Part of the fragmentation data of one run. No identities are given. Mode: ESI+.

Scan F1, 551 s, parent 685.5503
685.548 [100] 683.410 [1] 650.590 [1] 552.503 [11] 551.503 [3] 524.473 [22] 523.469 [7] 496.443 [25] 495.440 [9] 468.411 [70] 467.409 [32] 440.381 [49] 439.376 [25] 412.349 [39] 411.343 [28] 384.323 [6] 383.318 [3] 372.360 [1] 371.360 [3] 370.354 [4] 369.350 [6] 341.011 [1] 317.206 [10] 299.198 [1] 239.234 [1] 211.207 [1] 183.173 [2] 109.102 [1]

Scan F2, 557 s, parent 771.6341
771.628 [100] 753.615 [2] 753.551 [16] 711.573 [20] 711.554 [11] 640.654 [14] 640.615 [10] 610.860 [5] 431.282 [26] 352.214 [20] 184.084 [2] 184.075 [12] 114.090 [11] 59.069 [3] 59.065 [3] 59.062 [1]

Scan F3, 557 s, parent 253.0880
253.089 [8] 195.036 [100] 152.988 [2] 134.978 [5] 116.968 [61] 114.952 [3] 88.937 [2] 59.063 [39]

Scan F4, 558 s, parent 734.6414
734.638 [100] 732.291 [1] 716.623 [2] 699.621 [9] 671.579 [5] 641.634 [16] 641.607 [1] 575.506 [6] 551.521 [3] 551.496 [16] 461.355 [5] 437.407 [1] 374.977 [2] 371.359 [2] 369.347 [21] 367.332 [1] 361.349 [3] 356.972 [1] 257.227 [1] 219.209 [1] 203.176 [1] 185.073 [1] 184.073 [10] 121.099 [1]

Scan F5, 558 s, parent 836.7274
836.722 [100] 819.706 [8] 819.668 [2] 801.684 [3] 777.584 [3] 776.653 [3] 776.582 [4] 625.518 [2] 619.529 [2] 601.545 [2] 597.495 [3] 591.494 [16] 577.517 [6] 573.494 [2] 565.480 [7] 563.468 [31] 551.498 [5] 549.483 [14] 539.409 [2] 537.448 [21] 523.468 [12] 521.465 [2] 521.446 [2] 517.425 [2] 515.406 [3] 491.424 [2] 491.404 [2] 184.073 [4]

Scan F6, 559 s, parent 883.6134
883.617 [100] 866.703 [15] 866.678 [6] 865.597 [3] 848.686 [8] 823.615 [2] 779.603 [10] 779.577 [5] 689.603 [3] 689.585 [8] 689.559 [4] 688.563 [4] 624.507 [4] 624.483 [3] 601.499 [6] 600.509 [11] 599.514 [6] 598.503 [3] 586.440 [8] 574.487 [37] 573.485 [13] 572.473 [24] 571.468 [10] 337.265 [3] 195.036 [99] 185.075 [5] 184.071 [16] 116.966 [7]

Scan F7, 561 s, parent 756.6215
739.577 [2] 715.055 [2] 714.602 [2] 714.586 [7] 696.582 [100] 636.547 [2] 562.485 [2] 525.468 [2] 397.289 [8] 355.249 [19] 337.241 [48] 184.073 [15]

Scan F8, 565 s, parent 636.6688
636.662 [100] 634.625 [1] 619.615 [1] 618.651 [31] 601.596 [2] 601.518 [5] 368.388 [12] 339.309 [2] 339.290 [1] 286.310 [5] 268.298 [24] 268.190 [1] 267.193 [1] 264.270 [1] 135.115 [1]

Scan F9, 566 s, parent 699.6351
699.627 [100] 640.665 [4] 640.627 [29] 601.517 [31] 579.534 [22] 552.516 [3] 454.407 [2] 439.364 [6] 426.371 [13] 426.311 [2] 425.354 [6] 384.360 [3] 369.353 [7] 368.339 [4] 367.350 [3] 367.324 [3] 360.353 [21] 342.304 [2] 341.304 [2] 120.965 [2] 59.062 [2] 59.059 [1] 57.072 [1]

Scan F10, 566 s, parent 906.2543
906.257 [100] 903.358 [1] 889.243 [1] 889.212 [1] 577.122 [1] 503.107 [2] 489.050 [1] 429.088 [17] 415.035 [1] 369.119 [1] 359.027 [1] 355.069 [13] 341.017 [3] 299.062 [1] 295.102 [2] 281.049 [3] 266.997 [1] 221.084 [2] 207.033 [1] 147.065 [1]

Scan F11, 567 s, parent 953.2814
953.271 [100] 917.753 [3] 759.572 [9] 759.544 [5] 758.612 [4] 758.559 [6] 445.130 [2] 445.117 [5] 429.114 [2] 429.092 [8] 415.029 [1] 371.100 [14] 355.067 [15] 341.020 [5] 299.050 [2] 297.078 [1] 281.047 [5] 225.041 [1] 195.035 [2] 184.076 [6] 59.062 [3]

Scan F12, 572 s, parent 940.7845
940.786 [100] 923.757 [3] 922.766 [1] 905.754 [70] 887.740 [1] 882.708 [1] 839.710 [1] 667.535 [1] 649.518 [2] 641.509 [2] 627.527 [1] 625.513 [4] 623.501 [12] 621.483 [5] 619.521 [1] 605.547 [3] 603.531 [31] 601.511 [1] 595.474 [2] 579.528 [2] 577.519 [10] 339.286 [2] 311.238 [1] 285.221 [5] 267.210 [1] 201.165 [1]

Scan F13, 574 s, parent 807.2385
807.229 [100] 624.507 [70] 615.895 [8] 614.898 [56] 614.869 [8] 549.499 [16] 502.712 [15] 502.691 [50] 501.700 [11] 446.116 [18] 431.085 [14] 430.084 [32] 375.121 [10] 374.109 [33] 373.100 [15] 372.093 [10] 371.102 [28] 357.077 [10] 357.059 [11] 356.073 [37] 355.070 [46] 298.087 [3] 282.050 [6] 267.995 [17] 223.063 [20] 184.073 [93] 59.070 [5] 59.061 [8]

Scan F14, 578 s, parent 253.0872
253.089 [15] 195.036 [100] 152.989 [2] 150.954 [1] 134.979 [5] 116.968 [68] 114.958 [1] 114.951 [2] 88.937 [2] 59.063 [38]

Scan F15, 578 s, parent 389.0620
389.065 [7] 371.052 [19] 329.009 [1] 195.036 [100] 152.990 [2] 134.978 [4] 116.969 [26]

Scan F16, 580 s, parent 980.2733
980.274 [100] 977.132 [1] 963.247 [3] 725.160 [1] 577.127 [1] 503.107 [17] 489.055 [1] 429.089 [21] 415.038 [3] 400.983 [1] 369.123 [2] 359.028 [1] 355.070 [14] 341.019 [6] 299.061 [2] 295.103 [3] 281.052 [11] 266.999 [1] 239.095 [1] 225.043 [1] 221.085 [5] 207.032 [1] 147.066 [1]

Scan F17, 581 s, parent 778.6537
761.684 [4] 761.634 [19] 760.742 [15] 760.652 [5] 743.615 [100] 731.580 [5] 725.609 [9] 575.504 [12] 561.486 [20] 550.554 [4] 547.472 [8] 533.456 [5] 522.524 [13] 521.452 [6] 519.438 [16] 507.440 [12] 507.333 [5] 505.418 [8] 491.336 [21] 489.320 [4] 481.424 [31] 479.406 [8] 479.293 [4] 473.325 [18] 239.055 [5] 237.043 [8] 221.049 [13] 209.014 [3]

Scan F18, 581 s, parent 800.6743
800.670 [100] 795.639 [3] 783.645 [1] 782.725 [1] 577.568 [1] 577.516 [53] 544.501 [1] 527.404 [17] 520.509 [1] 501.392 [11] 499.376 [1] 265.253 [1] 239.240 [1] 184.070 [2] 161.132 [3]

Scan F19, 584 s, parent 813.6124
813.604 [63] 796.635 [2] 795.669 [4] 185.078 [4] 184.074 [100]

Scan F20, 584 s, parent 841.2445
841.246 [100] 823.677 [53] 628.991 [10] 623.503 [16] 601.518 [51] 599.500 [19] 595.472 [15] 575.500 [27] 573.487 [40] 569.455 [17] 567.440 [14] 545.455 [22] 543.437 [24] 541.423 [14] 521.453 [36] 519.433 [35] 503.105 [13] 495.442 [29] 493.430 [10] 445.117 [37] 429.087 [36] 371.101 [69] 355.069 [75] 341.018 [20] 297.084 [11] 281.052 [33] 266.998 [9] 223.063 [16]

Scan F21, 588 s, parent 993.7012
976.790 [7] 976.748 [14] 976.713 [6] 897.689 [5] 848.698 [3] 847.673 [6] 843.720 [9] 842.724 [3] 799.660 [4] 799.610 [7] 696.500 [10] 674.531 [3] 674.516 [3] 672.501 [4] 670.496 [3] 648.505 [55] 647.536 [13] 647.503 [24] 646.487 [4] 337.278 [3] 195.036 [100] 131.089 [3] 116.968 [5]

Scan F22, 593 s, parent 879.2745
573.481 [6] 571.467 [4] 519.141 [5] 503.104 [12] 447.118 [10] 446.120 [17] 445.119 [38] 431.085 [9] 430.089 [17] 429.089 [40] 373.099 [15] 372.103 [27] 371.101 [89] 359.029 [5] 357.067 [12] 356.071 [31] 355.069 [100] 342.018 [9] 341.017 [28] 299.063 [8] 297.081 [16] 283.049 [5] 282.053 [8] 281.051 [37] 266.998 [13] 223.064 [17] 221.085 [4] 207.031 [5]

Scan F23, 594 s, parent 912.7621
912.759 [100] 895.732 [21] 877.721 [2] 625.518 [4] 615.492 [1] 613.475 [5] 603.530 [26] 601.514 [79] 599.497 [3] 597.478 [1] 577.512 [6] 575.496 [3] 339.289 [2]

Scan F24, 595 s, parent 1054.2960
1054.285 [100] 1050.888 [2] 1037.262 [9] 1021.232 [1] 799.174 [1] 577.123 [7] 503.105 [22] 489.053 [2] 429.087 [24] 415.036 [6] 400.983 [1] 369.121 [3] 359.027 [1] 355.069 [32] 341.018 [7] 326.966 [1] 299.061 [4] 295.103 [5] 281.051 [15] 266.999 [1] 239.095 [1] 225.042 [1] 221.084 [10] 207.032 [2] 149.045 [1] 147.066 [1]

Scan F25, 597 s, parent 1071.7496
1071.751 [97] 888.805 [1] 877.715 [2] 877.699 [1] 877.674 [1] 849.699 [2] 849.659 [1] 844.757 [1] 824.688 [1] 195.075 [1] 195.036 [100] 134.979 [1] 116.968 [5]

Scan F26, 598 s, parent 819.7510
817.085 [3] 802.697 [29] 784.683 [6] 604.534 [4] 603.531 [1] 602.522 [66] 601.518 [21] 578.522 [2] 576.506 [33] 575.502 [14] 574.490 [58] 573.487 [24] 550.491 [8] 549.487 [4] 548.474 [47] 547.472 [22] 546.459 [56] 545.457 [26] 524.475 [22] 523.470 [12] 522.459 [100] 521.456 [59] 520.444 [57] 519.441 [33] 264.241 [2] 263.238 [3] 261.222 [2] 245.227 [1]

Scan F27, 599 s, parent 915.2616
915.262 [100] 897.776 [2] 897.748 [6] 888.703 [2] 615.497 [3] 604.539 [8] 603.532 [45] 602.517 [3] 601.517 [26] 577.512 [13] 577.145 [2] 575.516 [2] 519.136 [6] 503.103 [9] 445.120 [27] 429.087 [25] 415.044 [2] 371.102 [54] 355.069 [64] 341.019 [16] 299.058 [4] 297.086 [7] 285.011 [2] 281.050 [17] 266.999 [3] 265.258 [2] 223.064 [6] 221.083 [3]

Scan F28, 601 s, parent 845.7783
843.022 [5] 828.712 [71] 810.701 [12] 602.520 [15] 601.517 [6] 600.504 [88] 599.502 [42] 576.504 [15] 575.500 [7] 574.489 [58] 573.486 [29] 572.474 [36] 571.471 [17] 550.490 [53] 549.486 [31] 548.473 [100] 547.470 [72] 546.458 [33] 545.455 [18] 522.459 [2] 337.273 [2] 311.258 [2] 285.242 [2] 264.241 [2] 263.237 [4] 262.223 [3] 261.221 [5] 243.211 [1]

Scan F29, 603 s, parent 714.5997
714.598 [47] 679.542 [1] 580.473 [2] 385.343 [10] 371.991 [1] 369.351 [100] 368.174 [2] 367.334 [18] 313.296 [1] 287.275 [3] 247.237 [2] 243.209 [3] 233.224 [2] 217.196 [2] 215.179 [1] 203.180 [2] 179.175 [1] 161.137 [2] 149.130 [1] 147.116 [2] 135.114 [3] 123.118 [1] 121.102 [1]

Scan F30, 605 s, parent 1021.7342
1021.737 [100] 1004.662 [2] 961.754 [1] 961.726 [2] 925.722 [11] 901.720 [2] 901.692 [1] 876.741 [1] 875.682 [4] 871.761 [3] 870.754 [1] 676.528 [3] 601.522 [2] 599.512 [2] 599.477 [2] 195.036 [95] 143.120 [1] 134.976 [1] 116.968 [4]

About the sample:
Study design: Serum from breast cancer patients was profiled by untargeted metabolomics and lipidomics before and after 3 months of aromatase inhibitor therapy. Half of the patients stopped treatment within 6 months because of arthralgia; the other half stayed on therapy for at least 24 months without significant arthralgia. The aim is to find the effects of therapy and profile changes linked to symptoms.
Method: positive mode
Run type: pooled QC
Project: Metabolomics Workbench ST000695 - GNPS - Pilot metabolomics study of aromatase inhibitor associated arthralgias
